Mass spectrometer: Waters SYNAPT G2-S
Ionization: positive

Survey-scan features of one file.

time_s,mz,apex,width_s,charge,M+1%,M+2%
317,672.987,6.7e2,5,-,-,-
317,590.990,6.2e2,7,-,-,-
317,397.056,5.6e2,4,-,-,-
317,426.986,4.5e2,16,-,-,-
318,575.013,1.2e3,6,-,-,-
318,821.023,1.2e3,6,1,50,19
318,677.974,1.2e3,11,-,-,-
318,657.016,1.2e3,7,1,42,-
318,731.991,7.9e2,10,-,-,-
318,809.998,7.6e2,3,-,-,-
318,654.963,7.4e2,6,-,-,-
318,836.999,7.0e2,7,-,-,-
318,411.009,6.5e2,7,-,-,-
318,649.988,6.0e2,10,-,-,-
318,703.974,5.1e2,5,-,-,-
318,286.969,4.7e2,4,-,-,-
318,603.958,4.3e2,12,-,-,-
318,643.062,3.9e2,5,-,-,-
319,595.972,1.8e3,11,-,-,-
319,226.044,1.3e3,7,-,-,-
319,636.972,1.2e3,9,-,-,-
319,366.974,1.1e3,6,-,-,-
319,759.977,1.0e3,11,-,-,-
319,772.995,6.5e2,4,2,63,-
319,754.987,6.1e2,5,-,-,-
319,596.470,5.1e2,9,-,-,-
319,678.473,4.5e2,9,-,-,-
319,760.970,4.1e2,11,-,-,-
320,720.009,1.1e3,5,2,44,-
320,718.975,9.9e2,6,-,-,-
320,830.992,8.5e2,4,1,29,-
320,672.998,6.1e2,13,-,-,-
320,789.983,5.6e2,9,-,-,-
320,637.473,4.5e2,8,-,-,-
321,761.518,8.6e2,7,-,-,-
321,800.977,6.9e2,9,2,59,-
321,256.052,5.9e2,5,-,-,-
321,256.066,4.3e2,12,-,-,-
321,384.065,4.1e2,9,-,-,-
321,500.989,4.0e2,8,-,-,-
322,841.978,8.4e2,11,-,-,-
322,816.053,7.9e2,6,-,-,-
322,652.048,6.2e2,6,-,-,-
322,734.052,5.2e2,6,-,-,-
322,793.516,5.1e2,8,-,-,-
322,649.058,4.7e2,4,-,-,-
323,324.039,1.9e3,5,-,-,-
323,126.022,1.7e3,5,-,-,-
323,810.002,1.5e3,6,-,-,-
323,570.047,1.3e3,5,-,-,-
323,752.510,1.2e3,4,-,-,-
323,727.997,1.0e3,4,-,-,-
323,810.993,9.9e2,7,-,-,-
323,488.044,7.7e2,4,-,-,-
323,794.007,7.6e2,6,-,-,-
323,711.507,5.0e2,5,-,-,-
323,753.012,5.0e2,7,-,-,-
323,669.466,4.6e2,6,-,-,-
325,841.990,8.3e2,10,-,-,-
325,767.967,8.2e2,7,-,-,-
325,764.491,8.1e2,4,-,-,-
325,685.962,7.3e2,8,-,-,-
325,263.071,6.4e2,13,-,-,-
325,755.001,6.3e2,13,-,-,-
325,846.493,5.3e2,5,-,-,-
325,490.961,4.6e2,11,-,-,-
325,353.005,4.4e2,9,-,-,-
325,748.990,4.3e2,10,-,-,-
326,450.169,1.6e3,7,-,-,-
326,456.964,1.4e3,6,-,-,-
326,374.961,8.9e2,6,-,-,-
326,263.074,8.4e2,12,-,-,-
326,203.052,8.1e2,6,-,-,-
326,690.991,8.1e2,10,-,-,-
326,531.980,7.2e2,9,-,-,-
326,773.000,5.5e2,6,-,-,-
326,777.993,4.9e2,6,-,-,-
326,830.035,4.5e2,4,-,-,-
326,801.971,4.2e2,10,-,-,-
326,791.022,3.9e2,12,-,-,-
326,349.035,3.8e2,6,-,-,-
327,185.030,1.4e3,7,-,-,-
327,359.029,1.3e3,4,-,-,-
327,177.013,9.6e2,4,-,-,-
327,508.992,8.7e2,9,-,-,-
327,226.143,6.6e2,4,-,-,-
327,545.014,6.3e2,6,-,-,-
327,149.019,5.9e2,8,-,-,-
327,277.998,5.6e2,5,-,-,-
327,119.007,4.3e2,8,-,-,-
327,286.972,4.2e2,8,-,-,-
327,195.996,4.2e2,6,-,-,-
327,718.951,4.1e2,10,-,-,-
328,242.051,1.8e3,9,-,-,-
328,218.051,6.6e2,9,-,-,-
328,348.068,6.0e2,5,-,-,-
328,489.144,5.7e2,6,-,-,-
328,202.056,5.1e2,4,-,-,-
328,211.058,4.0e2,4,-,-,-
328,300.945,3.9e2,5,-,-,-
